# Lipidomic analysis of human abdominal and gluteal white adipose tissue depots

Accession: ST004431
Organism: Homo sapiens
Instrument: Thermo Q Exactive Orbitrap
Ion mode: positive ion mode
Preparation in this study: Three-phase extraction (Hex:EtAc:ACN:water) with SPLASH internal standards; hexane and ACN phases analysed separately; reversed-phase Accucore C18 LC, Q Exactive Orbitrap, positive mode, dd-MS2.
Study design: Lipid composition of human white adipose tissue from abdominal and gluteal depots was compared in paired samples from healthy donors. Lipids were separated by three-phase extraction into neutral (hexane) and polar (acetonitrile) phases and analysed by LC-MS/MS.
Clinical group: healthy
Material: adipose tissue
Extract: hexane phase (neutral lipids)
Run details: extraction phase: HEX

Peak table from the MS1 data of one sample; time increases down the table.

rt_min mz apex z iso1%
1.48 281.1751 4.2e5 - -
1.48 336.2536 4.1e5 - -
1.48 350.2690 1.6e5 - -
1.48 384.2747 1.2e5 - -
1.48 686.4966 1.1e5 - -
1.48 346.8807 1.0e5 - -
1.48 408.8515 9.4e4 - -
1.48 267.9180 8.8e4 - -
1.48 286.9490 8.3e4 - -
1.48 361.1993 7.0e4 - -
1.48 298.2460 6.4e4 - -
1.48 866.7785 6.0e4 - -
1.48 774.5495 5.7e4 - -
1.48 901.8060 5.3e4 - -
1.48 369.8273 5.2e4 - -
1.48 754.6191 5.1e4 - -
1.48 527.8692 4.8e4 - -
1.48 779.6593 4.8e4 - -
1.48 297.8979 4.4e4 - -
1.48 352.8371 4.4e4 - -
1.48 373.2755 4.0e4 - -
1.48 319.2254 4.0e4 - -
1.48 363.8308 3.4e4 - -
1.53 339.2169 3.6e5 - -
1.53 337.2011 3.5e5 - -
1.53 350.8928 1.2e5 - -
1.53 354.2277 1.1e5 - -
1.53 327.2164 6.0e4 - -
1.53 904.6218 5.7e4 - -
1.53 696.5783 5.5e4 - -
1.53 262.9263 5.3e4 - -
1.53 838.7486 5.2e4 - -
1.53 916.7971 4.4e4 - -
1.53 863.7537 4.1e4 - -
1.53 460.3644 3.9e4 - -
1.53 722.5945 3.8e4 - -
1.53 252.1598 3.5e4 - -
1.53 300.9157 3.2e4 - -
1.57 293.1752 1.1e6 1 19
1.57 312.2537 5.9e5 - -
